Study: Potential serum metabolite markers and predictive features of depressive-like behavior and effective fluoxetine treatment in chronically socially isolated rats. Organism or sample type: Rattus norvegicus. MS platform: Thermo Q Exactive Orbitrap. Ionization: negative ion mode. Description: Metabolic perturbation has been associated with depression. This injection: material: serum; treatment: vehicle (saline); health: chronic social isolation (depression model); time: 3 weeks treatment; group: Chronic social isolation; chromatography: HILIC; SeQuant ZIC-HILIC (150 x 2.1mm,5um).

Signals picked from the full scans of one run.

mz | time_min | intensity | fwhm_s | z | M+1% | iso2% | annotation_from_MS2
802.562 | 8.42 | 9.0e6 | 13 | 1 | 46 | 28 | PC 34:2, C42H80NO8P [M+HCOO]-
155.011 | 8.42 | 7.5e5 | 13 | 1 | 5 | - |
313.057 | 8.42 | 5.0e5 | 13 | - | - | - |
194.104 | 8.47 | 1.1e7 | 13 | 1 | 8 | 1 |
778.561 | 8.47 | 1.4e6 | 16 | 1 | 47 | 11 |
269.088 | 8.53 | 1.3e6 | 13 | 1 | 9 | - |
818.556 | 8.53 | 1.1e6 | 13 | 1 | 48 | 15 |
119.036 | 8.58 | 6.7e5 | 43 | 1 | 5 | - |
71.014 | 8.58 | 5.5e5 | 33 | 1 | 4 | - |
157.038 | 8.63 | 5.1e7 | 10 | 1 | 4 | - |
89.025 | 8.63 | 3.7e7 | 16 | 1 | 0 | - |
114.032 | 8.63 | 5.0e6 | 10 | - | - | - |
135.031 | 8.63 | 4.6e6 | 20 | 1 | 4 | 1 |
215.034 | 8.63 | 2.5e6 | 13 | 1 | 6 | 31 |
105.020 | 8.63 | 1.4e6 | 20 | 1 | 3 | - |
242.052 | 8.63 | 7.9e5 | 16 | 1 | 7 | - |
158.035 | 8.63 | 7.6e5 | 10 | - | - | - |
149.047 | 8.63 | 7.1e5 | 23 | 1 | 5 | - |
145.015 | 8.63 | 5.5e5 | 16 | 1 | 5 | - |
97.005 | 8.69 | 1.3e6 | 10 | - | - | - |
272.089 | 8.74 | 2.0e7 | 10 | 1 | 11 | - | C10H14N3O6-
226.084 | 8.74 | 8.7e6 | 10 | - | - | - |
112.987 | 8.74 | 6.7e5 | 40 | 1 | 4 | - |
89.025 | 8.80 | 3.7e7 | 40 | - | - | - |
103.041 | 8.80 | 5.0e5 | 85 | 1 | 5 | - |
130.089 | 8.86 | 1.3e6 | 17 | - | - | - |
857.676 | 8.86 | 5.8e5 | 14 | 1 | 56 | 23 | C48H94N2O8P-
167.022 | 8.91 | 4.7e7 | 10 | - | - | - |
203.083 | 8.97 | 2.7e7 | 10 | 1 | 12 | - |
747.566 | 8.97 | 6.5e6 | 13 | 1 | 44 | 12 |
224.024 | 8.97 | 6.3e6 | 13 | - | - | - |
256.094 | 8.97 | 2.8e6 | 13 | - | - | - |
116.052 | 8.97 | 1.9e6 | 10 | 1 | 9 | - |
124.009 | 8.97 | 1.4e6 | 13 | - | - | - |
201.125 | 8.97 | 1.0e6 | 13 | 1 | 11 | - |
745.551 | 8.97 | 8.4e5 | 13 | 1 | 43 | - | C39H77N2O6P [M+HCOO]-
249.088 | 8.97 | 7.0e5 | 10 | - | - | - |
383.146 | 8.97 | 6.5e5 | 10 | - | - | - |
170.998 | 9.02 | 1.5e6 | 10 | - | - | - |
87.009 | 9.02 | 1.2e6 | 70 | - | - | - |
612.331 | 9.08 | 2.4e6 | 13 | 1 | 33 | - |
614.347 | 9.08 | 1.7e6 | 13 | 1 | 32 | - |
594.378 | 9.08 | 9.3e5 | 13 | - | - | - |
616.363 | 9.08 | 6.1e5 | 13 | - | - | - |
596.394 | 9.08 | 5.6e5 | 13 | - | - | - |
568.363 | 9.13 | 3.7e7 | 13 | 1 | 31 | 6 | LPC 18:0, C26H54NO7P [M+HCOO]-
588.331 | 9.13 | 3.1e7 | 13 | 1 | 33 | 7 | LPC 20:4, C28H50NO7P [M+HCOO]-
566.347 | 9.13 | 1.2e7 | 13 | 1 | 29 | - | LPC 18:1, C26H52NO7P [M+HCOO]-
181.073 | 9.13 | 3.8e6 | 10 | 1 | 7 | - |
63.153 | 9.13 | 2.0e6 | 13 | - | - | - |
508.341 | 9.13 | 1.6e6 | 13 | 1 | 31 | - |
528.309 | 9.13 | 1.2e6 | 10 | - | - | - |
592.362 | 9.13 | 1.2e6 | 13 | 1 | 32 | - | LPC 20:2, C28H54NO7P [M+HCOO]-
227.078 | 9.13 | 8.6e5 | 10 | - | - | - |
582.378 | 9.13 | 8.5e5 | 13 | - | - | - | LPC 19:0, C27H56NO7P [M+HCOO]-
62.929 | 9.13 | 6.4e5 | 10 | - | - | - |
63.265 | 9.13 | 5.7e5 | 13 | - | - | - |
506.325 | 9.13 | 5.4e5 | 16 | 1 | 19 | - |
564.331 | 9.19 | 2.9e7 | 13 | 1 | 29 | - | LPC 18:2, C26H50NO7P [M+HCOO]-
554.346 | 9.19 | 2.2e6 | 16 | 1 | 26 | - |
62.705 | 9.19 | 1.5e6 | 13 | - | - | - |
504.310 | 9.19 | 1.3e6 | 16 | 1 | 27 | - | C25H47NO7P-
540.331 | 9.24 | 7.1e7 | 16 | 1 | 28 | 5 | LPC 16:0, C24H50NO7P [M+HCOO]-
480.310 | 9.24 | 5.3e6 | 16 | 1 | 25 | 5 |
60.039 | 9.24 | 3.7e6 | 10 | - | - | - |
538.315 | 9.24 | 2.5e6 | 13 | 1 | 30 | - |
148.045 | 9.24 | 1.4e6 | 13 | - | - | - |
584.357 | 9.24 | 5.4e5 | 13 | 1 | 32 | - |
530.302 | 9.30 | 2.8e7 | 13 | 1 | 26 | 31 |
554.302 | 9.30 | 4.2e6 | 13 | 1 | 25 | 27 |
526.315 | 9.30 | 2.1e6 | 13 | 1 | 26 | - |
528.286 | 9.30 | 1.7e6 | 13 | - | - | - |
556.318 | 9.30 | 7.0e5 | 20 | 1 | 42 | 28 |
164.837 | 9.35 | 3.2e6 | 10 | - | - | - |
217.048 | 9.35 | 3.2e6 | 10 | - | - | - |
502.271 | 9.35 | 3.1e6 | 13 | 1 | 24 | 31 | C22H46NO7P [M+Cl]-
516.286 | 9.35 | 1.6e6 | 13 | - | - | - |
512.299 | 9.35 | 1.5e6 | 13 | 1 | 23 | - | LPC 14:0, C22H46NO7P [M+HCOO]-
558.333 | 9.35 | 1.3e6 | 20 | 1 | 28 | 30 |
594.297 | 9.35 | 1.2e6 | 13 | - | - | - |
219.046 | 9.35 | 1.1e6 | 10 | - | - | - |
132.869 | 9.35 | 7.3e5 | 20 | - | - | - |
125.874 | 9.35 | 6.2e5 | 16 | - | - | - |
452.278 | 9.35 | 5.2e5 | 13 | - | - | - |
604.325 | 9.35 | 5.0e5 | 13 | 1 | 35 | - |
127.872 | 9.35 | 4.8e5 | 13 | - | - | - |
710.366 | 9.35 | 4.8e5 | 16 | 1 | 43 | 34 |
578.302 | 9.35 | 4.7e5 | 23 | 1 | 29 | 32 |
160.843 | 9.40 | 1.9e7 | 16 | - | - | - |
257.819 | 9.40 | 2.0e6 | 10 | - | - | - |
255.822 | 9.40 | 2.0e6 | 10 | - | - | - |
517.326 | 9.40 | 5.9e5 | 10 | - | - | - |
339.898 | 9.40 | 5.1e5 | 20 | - | - | - |
278.055 | 9.46 | 5.1e6 | 13 | - | - | - |
91.004 | 9.46 | 1.7e6 | 59 | - | - | - |
101.025 | 9.46 | 1.1e6 | 10 | - | - | - |
215.033 | 9.51 | 3.6e8 | 16 | 1 | 7 | 32 |
89.025 | 9.51 | 3.9e7 | 33 | 1 | 4 | - |
225.062 | 9.51 | 3.4e7 | 13 | 1 | 8 | 1 |
179.057 | 9.51 | 2.7e7 | 16 | 1 | 6 | 1 |
113.026 | 9.51 | 3.4e6 | 13 | - | - | - |
161.046 | 9.51 | 3.0e6 | 16 | 1 | 5 | - |
395.096 | 9.51 | 3.0e6 | 13 | 1 | 13 | 28 |
119.036 | 9.51 | 2.9e6 | 16 | 1 | 6 | - |
71.014 | 9.51 | 2.9e6 | 16 | - | - | - |
143.036 | 9.51 | 1.5e6 | 16 | - | - | - |
217.021 | 9.51 | 9.5e5 | 16 | - | - | - |
217.019 | 9.51 | 7.7e5 | 20 | - | - | - |
131.036 | 9.51 | 5.6e5 | 16 | - | - | - |
269.088 | 9.51 | 5.4e5 | 13 | - | - | - |
303.921 | 9.51 | 4.8e5 | 20 | - | - | - |
165.035 | 9.62 | 1.5e6 | 13 | - | - | - |
259.129 | 9.62 | 6.2e5 | 13 | - | - | - |
245.043 | 9.68 | 3.8e6 | 13 | - | - | - |
152.049 | 9.68 | 1.9e6 | 10 | - | - | - |
262.013 | 9.68 | 1.4e6 | 13 | 2 | 21 | - |
525.034 | 9.68 | 1.3e6 | 13 | 1 | 23 | - |
247.040 | 9.68 | 1.2e6 | 13 | - | - | - |
92.929 | 9.68 | 1.0e6 | 26 | - | - | - |
116.073 | 9.68 | 7.9e5 | 13 | - | - | - |
94.926 | 9.68 | 6.1e5 | 29 | - | - | - |
134.896 | 9.68 | 5.3e5 | 29 | - | - | - |
197.809 | 9.73 | 3.7e7 | 20 | 1 | 2 | 48 |
160.843 | 9.73 | 3.4e7 | 20 | - | - | - |
162.840 | 9.73 | 3.3e7 | 20 | 1 | 2 | 31 |
195.812 | 9.73 | 3.0e7 | 20 | - | - | - |
201.803 | 9.73 | 3.7e6 | 20 | - | - | - |
140.977 | 9.73 | 2.7e6 | 13 | - | - | - |
142.974 | 9.73 | 2.4e6 | 13 | - | - | - |
70.946 | 9.73 | 2.4e6 | 13 | - | - | - |
158.848 | 9.73 | 2.1e6 | 20 | - | - | - |
193.980 | 9.73 | 2.0e6 | 13 | - | - | - |
193.816 | 9.73 | 1.7e6 | 16 | - | - | - |
72.943 | 9.73 | 1.5e6 | 13 | - | - | - |
87.973 | 9.73 | 1.2e6 | 13 | - | - | - |
89.970 | 9.73 | 9.6e5 | 13 | - | - | - |
166.834 | 9.73 | 8.8e5 | 23 | - | - | - |
161.843 | 9.73 | 8.3e5 | 20 | - | - | - |
144.971 | 9.73 | 8.0e5 | 13 | - | - | - |
248.979 | 9.73 | 7.3e5 | 16 | - | - | - |
301.982 | 9.73 | 6.5e5 | 16 | - | - | - |
80.975 | 9.73 | 6.5e5 | 20 | - | - | - |
125.948 | 9.73 | 5.6e5 | 13 | - | - | - |
123.950 | 9.73 | 5.5e5 | 13 | - | - | - |
303.979 | 9.73 | 5.2e5 | 16 | - | - | - |
462.989 | 9.79 | 5.7e5 | 16 | - | - | - |
245.114 | 9.84 | 6.0e5 | 16 | 1 | 10 | - |
255.822 | 9.90 | 2.4e6 | 13 | - | - | - |
257.819 | 9.90 | 2.2e6 | 13 | - | - | - |
91.004 | 9.90 | 1.6e6 | 16 | - | - | - |
259.816 | 9.90 | 7.9e5 | 13 | - | - | - |
411.123 | 9.90 | 5.1e5 | 13 | - | - | - |
71.014 | 9.95 | 3.8e6 | 13 | - | - | - |
139.986 | 9.95 | 1.6e6 | 10 | - | - | - |
87.009 | 10.00 | 3.0e6 | 19 | 1 | 3 | 2 |
180.067 | 10.06 | 2.4e7 | 13 | 1 | 10 | 1 |
360.130 | 10.06 | 1.9e7 | 13 | 1 | 14 | - |
162.078 | 10.06 | 6.1e6 | 16 | 1 | 7 | - |
190.095 | 10.06 | 3.1e6 | 13 | - | - | - |
370.157 | 10.06 | 2.4e6 | 13 | - | - | - |
225.062 | 10.11 | 2.3e8 | 13 | 1 | 8 | 2 |
179.057 | 10.11 | 1.7e8 | 13 | 1 | 7 | 1 |
89.025 | 10.11 | 7.8e7 | 23 | 1 | 3 | 1 |
113.026 | 10.11 | 2.1e7 | 13 | 1 | 5 | 1 |
119.036 | 10.11 | 2.0e7 | 13 | 1 | 4 | 1 |
161.047 | 10.11 | 2.0e7 | 13 | 1 | 8 | 3 |
101.025 | 10.11 | 1.4e7 | 13 | 1 | 4 | 1 |
143.036 | 10.11 | 1.1e7 | 13 | 1 | 7 | - |
269.088 | 10.11 | 5.0e6 | 13 | 1 | 9 | 2 |
131.036 | 10.11 | 4.3e6 | 13 | 1 | 4 | - |
149.047 | 10.11 | 3.9e6 | 16 | 1 | 4 | - |
85.030 | 10.11 | 2.1e6 | 13 | 1 | 6 | - |
359.119 | 10.11 | 1.8e6 | 13 | - | - | - |
182.047 | 10.11 | 9.8e5 | 10 | - | - | - |
405.125 | 10.11 | 9.5e5 | 13 | - | - | - |
165.041 | 10.11 | 9.2e5 | 16 | - | - | - |
125.026 | 10.11 | 9.1e5 | 13 | - | - | - |
95.015 | 10.11 | 8.8e5 | 13 | - | - | - |
342.140 | 10.11 | 7.9e5 | 13 | - | - | - |
92.035 | 10.11 | 6.2e5 | 85 | - | - | - |
75.009 | 10.11 | 6.2e5 | 42 | - | - | - |
72.017 | 10.11 | 5.9e5 | 13 | - | - | - |
83.014 | 10.11 | 4.7e5 | 13 | - | - | - |
242.052 | 10.16 | 1.5e6 | 23 | 1 | 6 | - |
342.083 | 10.16 | 5.4e5 | 13 | - | - | - |
61.988 | 10.22 | 1.6e6 | 39 | - | - | - |
275.054 | 10.22 | 1.5e6 | 10 | - | - | - |
207.052 | 10.22 | 1.0e6 | 42 | 1 | 10 | - |
212.024 | 10.22 | 8.0e5 | 13 | - | - | - |
239.077 | 10.22 | 6.0e5 | 16 | - | - | - |
89.025 | 10.27 | 4.6e7 | 49 | - | - | - |
135.031 | 10.27 | 8.9e6 | 20 | 1 | 4 | 1 |
91.004 | 10.27 | 1.6e6 | 36 | - | - | - |
105.020 | 10.27 | 1.0e6 | 19 | - | - | - |
133.016 | 10.27 | 9.7e5 | 16 | 1 | 4 | - |
114.057 | 10.27 | 8.5e5 | 13 | - | - | - |
149.996 | 10.27 | 5.7e5 | 79 | - | - | - |
103.041 | 10.27 | 5.2e5 | 79 | - | - | - |
160.843 | 10.38 | 2.3e6 | 13 | 1 | 2 | 97 |
87.009 | 10.38 | 1.7e6 | 43 | - | - | - |
164.837 | 10.38 | 7.1e5 | 17 | - | - | - |
132.869 | 10.44 | 6.6e5 | 17 | - | - | - |
231.932 | 10.49 | 2.4e6 | 30 | - | - | - |
100.935 | 10.55 | 8.2e5 | 17 | - | - | - |
116.930 | 10.55 | 7.7e5 | 17 | - | - | - |
115.922 | 10.55 | 6.5e5 | 17 | - | - | - |
144.925 | 10.55 | 6.1e5 | 13 | - | - | - |
235.926 | 10.60 | 1.1e6 | 17 | - | - | - |
243.968 | 10.60 | 1.1e6 | 17 | - | - | - |
206.104 | 10.77 | 3.6e6 | 13 | 1 | 9 | - |
146.083 | 10.77 | 8.6e5 | 13 | - | - | - |
457.987 | 10.77 | 7.0e5 | 10 | - | - | - |
290.065 | 10.77 | 6.8e5 | 10 | - | - | - |
128.961 | 10.82 | 7.7e7 | 13 | 1 | 2 | 7 |
296.882 | 10.82 | 1.1e7 | 13 | 1 | 4 | 20 |
380.844 | 10.82 | 9.4e6 | 13 | 1 | 5 | 28 |
464.805 | 10.82 | 6.3e6 | 13 | 1 | 8 | 35 |
212.922 | 10.82 | 5.6e6 | 13 | 1 | 3 | 14 |
548.766 | 10.82 | 4.7e6 | 13 | 1 | 8 | 42 |
632.728 | 10.82 | 2.8e6 | 13 | - | - | - |
716.690 | 10.82 | 1.7e6 | 13 | - | - | - |
91.004 | 10.82 | 1.6e6 | 16 | - | - | - |
634.726 | 10.82 | 1.4e6 | 13 | - | - | - |
800.651 | 10.82 | 1.2e6 | 13 | 1 | 22 | 67 |
718.688 | 10.82 | 1.0e6 | 13 | - | - | - |
172.987 | 10.82 | 8.4e5 | 16 | 1 | 5 | 10 |
124.009 | 11.20 | 1.3e8 | 13 | 1 | 2 | 4 |
249.022 | 11.20 | 6.3e6 | 10 | - | - | - |
130.052 | 11.20 | 2.4e6 | 13 | 1 | 5 | - |
91.004 | 11.20 | 1.9e6 | 26 | - | - | - |
271.004 | 11.20 | 1.0e6 | 13 | - | - | - |
79.958 | 11.20 | 9.7e5 | 13 | - | - | - |
125.008 | 11.20 | 9.2e5 | 13 | - | - | - |
191.996 | 11.20 | 7.4e5 | 13 | - | - | - |
466.123 | 11.26 | 1.9e6 | 10 | - | - | - |
74.025 | 11.26 | 1.7e6 | 13 | - | - | - |
387.114 | 11.26 | 1.3e6 | 13 | - | - | - |
460.167 | 11.26 | 1.2e6 | 10 | - | - | - |
231.932 | 11.26 | 1.1e6 | 16 | - | - | - |
217.120 | 11.26 | 8.3e5 | 10 | - | - | - |
118.052 | 11.31 | 8.1e7 | 13 | 1 | 5 | - |
89.025 | 11.31 | 3.7e7 | 62 | 1 | 0 | 1 |
135.031 | 11.31 | 9.2e6 | 16 | 1 | 4 | 1 |
186.078 | 11.31 | 3.9e6 | 10 | 1 | 7 | - |
123.063 | 11.31 | 3.4e6 | 13 | - | - | - |
186.039 | 11.31 | 2.0e6 | 13 | 1 | 6 | - |
165.041 | 11.31 | 1.4e6 | 16 | 1 | 5 | - |
87.009 | 11.31 | 1.4e6 | 16 | - | - | - |
195.052 | 11.31 | 1.3e6 | 13 | 1 | 6 | - | C6H11O7-
90.028 | 11.31 | 1.2e6 | 59 | - | - | - |
88.041 | 11.31 | 1.2e6 | 13 | - | - | - |
149.047 | 11.31 | 7.5e5 | 13 | 1 | 5 | 5 |
75.009 | 11.31 | 6.2e5 | 16 | - | - | - |
61.988 | 11.31 | 6.2e5 | 13 | - | - | - |
92.035 | 11.31 | 6.0e5 | 121 | - | - | - |
225.062 | 11.37 | 2.7e6 | 13 | - | - | - |
130.063 | 11.42 | 2.0e7 | 10 | - | - | - |
173.094 | 11.42 | 6.9e6 | 10 | 1 | 7 | - |
89.045 | 11.42 | 5.1e5 | 16 | - | - | - |
198.050 | 11.48 | 3.3e6 | 10 | - | - | - |
112.987 | 11.59 | 1.8e8 | 33 | 1 | 2 | 1 |
316.948 | 11.59 | 4.7e7 | 26 | 1 | 6 | 2 |
248.961 | 11.59 | 4.4e7 | 26 | 1 | 4 | 2 |
384.936 | 11.59 | 3.8e7 | 23 | 1 | 7 | 3 |
452.923 | 11.59 | 3.5e7 | 23 | 1 | 8 | 3 |
180.974 | 11.59 | 3.3e7 | 26 | 1 | 3 | 1 |
520.910 | 11.59 | 2.8e7 | 23 | 1 | 9 | 4 |
588.898 | 11.59 | 2.6e7 | 23 | 1 | 10 | 3 |
656.886 | 11.59 | 2.1e7 | 20 | 1 | 11 | 3 |
724.873 | 11.59 | 1.6e7 | 20 | 1 | 13 | 3 |
792.861 | 11.59 | 1.1e7 | 16 | 1 | 15 | 4 |
690.879 | 11.59 | 6.4e6 | 16 | 1 | 14 | - |
758.867 | 11.59 | 5.5e6 | 16 | 1 | 13 | - |
622.892 | 11.59 | 4.8e6 | 16 | 1 | 13 | - |
860.848 | 11.59 | 3.4e6 | 16 | 1 | 15 | 4 |
826.854 | 11.59 | 2.0e6 | 16 | - | - | - |
157.013 | 11.59 | 1.9e6 | 39 | 1 | 5 | - |
725.375 | 11.59 | 1.6e6 | 16 | 2 | 129 | - |
657.387 | 11.59 | 1.5e6 | 16 | 1 | 10 | - |
691.381 | 11.59 | 1.5e6 | 16 | 2 | 61 | - |
793.362 | 11.59 | 1.3e6 | 16 | 2 | 126 | - |
759.369 | 11.59 | 1.3e6 | 16 | 2 | 53 | - |
65.435 | 11.59 | 1.2e6 | 23 | - | - | - |
623.394 | 11.59 | 1.2e6 | 20 | 2 | 53 | - |
72.990 | 11.59 | 9.0e5 | 13 | - | - | - |
466.938 | 11.59 | 8.3e5 | 23 | 1 | 8 | - |
534.925 | 11.59 | 7.9e5 | 23 | 1 | 11 | - |
827.356 | 11.59 | 6.3e5 | 16 | - | - | - |
398.951 | 11.59 | 6.2e5 | 20 | - | - | - |
554.904 | 11.59 | 6.0e5 | 23 | - | - | - |
330.964 | 11.59 | 5.9e5 | 26 | - | - | - |
670.901 | 11.59 | 5.9e5 | 26 | 1 | 12 | - |
861.350 | 11.59 | 5.2e5 | 13 | 2 | 95 | - |
765.874 | 11.59 | 4.9e5 | 16 | - | - | - |
663.893 | 11.59 | 4.8e5 | 16 | 1 | 15 | - |
629.899 | 11.59 | 4.8e5 | 16 | - | - | - |
91.004 | 11.64 | 1.7e6 | 16 | - | - | - |
65.435 | 11.64 | 1.2e6 | 13 | - | - | - |
112.983 | 11.64 | 1.2e6 | 29 | - | - | - |
602.913 | 11.64 | 8.4e5 | 20 | 1 | 13 | - |
112.992 | 11.64 | 5.6e5 | 26 | - | - | - |
799.868 | 11.64 | 5.1e5 | 13 | - | - | - |
575.952 | 11.70 | 1.3e6 | 10 | - | - | - |
643.940 | 11.70 | 1.2e6 | 10 | - | - | - |
779.915 | 11.70 | 8.6e5 | 10 | - | - | - |
718.400 | 11.70 | 8.0e5 | 10 | - | - | - |
786.388 | 11.70 | 7.1e5 | 10 | - | - | - |
752.395 | 11.70 | 5.9e5 | 10 | - | - | - |
146.047 | 11.75 | 5.2e6 | 13 | - | - | - |
236.016 | 11.75 | 3.7e6 | 10 | - | - | - |
304.003 | 11.75 | 2.3e6 | 10 | 1 | 7 | - |
371.990 | 11.75 | 2.0e6 | 10 | - | - | - |
168.029 | 11.75 | 1.8e6 | 10 | - | - | - |
439.977 | 11.75 | 1.6e6 | 10 | - | - | - |
214.034 | 11.75 | 1.5e6 | 13 | - | - | - |
507.965 | 11.75 | 1.4e6 | 10 | - | - | - |
711.928 | 11.75 | 8.3e5 | 10 | - | - | - |
112.990 | 11.75 | 7.2e5 | 29 | - | - | - |
684.407 | 11.75 | 5.5e5 | 13 | - | - | - |
225.062 | 11.91 | 2.7e6 | 13 | 1 | 8 | - |
91.004 | 11.91 | 2.3e6 | 36 | - | - | - |
281.037 | 11.97 | 7.2e6 | 10 | 1 | 7 | - |
349.024 | 11.97 | 5.9e6 | 13 | 1 | 8 | - |
417.012 | 11.97 | 4.2e6 | 13 | 1 | 9 | - |
484.999 | 11.97 | 2.6e6 | 13 | - | - | - |
552.986 | 11.97 | 1.7e6 | 13 | - | - | - |
517.075 | 11.97 | 1.2e6 | 10 | - | - | - |
620.974 | 11.97 | 1.1e6 | 10 | - | - | - |
585.062 | 11.97 | 9.3e5 | 10 | - | - | - |
688.962 | 11.97 | 7.1e5 | 10 | - | - | - |
145.063 | 12.02 | 9.6e7 | 13 | 1 | 6 | 1 | C5H9N2O3-
213.050 | 12.02 | 2.5e7 | 13 | 1 | 7 | 1 |
313.113 | 12.02 | 9.0e6 | 13 | - | - | - |
127.053 | 12.02 | 7.5e6 | 13 | - | - | - |
128.037 | 12.02 | 4.2e6 | 13 | - | - | - |
381.100 | 12.02 | 3.4e6 | 10 | - | - | - |
449.088 | 12.02 | 1.8e6 | 10 | - | - | - |
257.076 | 12.02 | 8.2e5 | 13 | - | - | - |
146.060 | 12.02 | 7.1e5 | 13 | - | - | - |
91.004 | 12.08 | 2.0e6 | 20 | - | - | - |
164.040 | 12.08 | 1.6e6 | 13 | - | - | - |
232.026 | 12.08 | 5.8e5 | 13 | - | - | - |
104.036 | 12.18 | 2.3e7 | 10 | 1 | 4 | 1 |
131.047 | 12.18 | 9.7e6 | 10 | 1 | 4 | 1 |
258.071 | 12.18 | 1.2e6 | 10 | - | - | - |
87.009 | 12.18 | 1.2e6 | 26 | - | - | - |
199.034 | 12.18 | 1.0e6 | 13 | 1 | 4 | 16 |
193.036 | 12.18 | 6.1e5 | 20 | 1 | 6 | - |
89.025 | 12.24 | 3.3e7 | 26 | - | - | - |
231.060 | 12.24 | 3.1e6 | 13 | - | - | - |
74.025 | 12.24 | 2.0e6 | 10 | - | - | - |
108.044 | 12.24 | 1.3e6 | 13 | - | - | - |
135.031 | 12.24 | 1.1e6 | 20 | 1 | 3 | - |
188.105 | 12.24 | 7.0e5 | 13 | - | - | - |
74.025 | 12.29 | 5.9e5 | 13 | - | - | - |
132.031 | 12.35 | 2.4e6 | 13 | 1 | 4 | 1 |
90.028 | 12.40 | 1.0e6 | 17 | - | - | - |
92.035 | 12.40 | 5.3e5 | 13 | - | - | - |
89.025 | 12.68 | 3.2e7 | 30 | 1 | 3 | 1 |
203.068 | 12.68 | 4.8e5 | 13 | 1 | 7 | - |
103.041 | 12.68 | 4.7e5 | 259 | - | - | - |
131.084 | 12.74 | 1.6e7 | 13 | 1 | 6 | - |
174.089 | 12.74 | 1.5e7 | 13 | 1 | 6 | - |
91.004 | 12.74 | 1.9e6 | 33 | - | - | - |
195.052 | 12.74 | 1.4e6 | 23 | 1 | 6 | 1 |
87.009 | 12.74 | 1.1e6 | 83 | - | - | - |
242.076 | 12.74 | 8.7e5 | 13 | 1 | 7 | - |
89.025 | 12.79 | 3.1e7 | 23 | 1 | 3 | 1 |
132.869 | 12.96 | 4.7e5 | 13 | - | - | - |
214.049 | 13.01 | 2.1e6 | 13 | 1 | 5 | - | C5H13NO6P-
89.025 | 13.24 | 3.1e7 | 17 | - | - | - |
253.050 | 13.35 | 6.5e5 | 10 | - | - | - |
132.869 | 13.35 | 5.0e5 | 50 | - | - | - |
61.988 | 13.40 | 4.8e5 | 54 | - | - | - |
91.004 | 13.57 | 1.9e6 | 43 | - | - | - |
91.004 | 13.74 | 1.5e6 | 13 | - | - | - |
89.025 | 13.79 | 3.0e7 | 33 | 1 | 3 | - |
302.101 | 13.96 | 9.7e6 | 17 | 1 | 10 | 2 | C9H21NO8P-
242.080 | 13.96 | 3.4e6 | 17 | 1 | 6 | 1 |
201.039 | 14.07 | 4.8e5 | 30 | 1 | 7 | 1 |
89.025 | 14.12 | 3.0e7 | 17 | 1 | 3 | 1 |
91.004 | 14.12 | 1.8e6 | 37 | - | - | - |
92.035 | 14.18 | 6.2e5 | 123 | - | - | - |
89.025 | 14.23 | 3.1e7 | 36 | - | - | - |
87.009 | 14.40 | 1.1e6 | 26 | - | - | - |
61.988 | 14.46 | 5.6e5 | 33 | - | - | - |
61.988 | 14.57 | 5.1e5 | 30 | - | - | - |
91.004 | 14.73 | 1.9e6 | 30 | - | - | - |
132.869 | 14.79 | 5.4e5 | 129 | - | - | - |
89.025 | 14.84 | 2.9e7 | 40 | - | - | - |
87.009 | 14.84 | 1.1e6 | 17 | - | - | - |
92.035 | 14.90 | 6.1e5 | 53 | - | - | - |
61.988 | 15.06 | 6.1e5 | 37 | - | - | - |
87.009 | 15.12 | 1.1e6 | 30 | - | - | - |
89.025 | 15.18 | 2.9e7 | 43 | - | - | - |
158.980 | 15.18 | 1.2e6 | 63 | 1 | 3 | 14 |
186.126 | 15.34 | 5.1e5 | 13 | 1 | 8 | - |
146.967 | 15.51 | 4.9e5 | 96 | - | - | - |
90.028 | 15.67 | 9.9e5 | 30 | - | - | - |
96.961 | 15.73 | 8.5e5 | 10 | - | - | - |
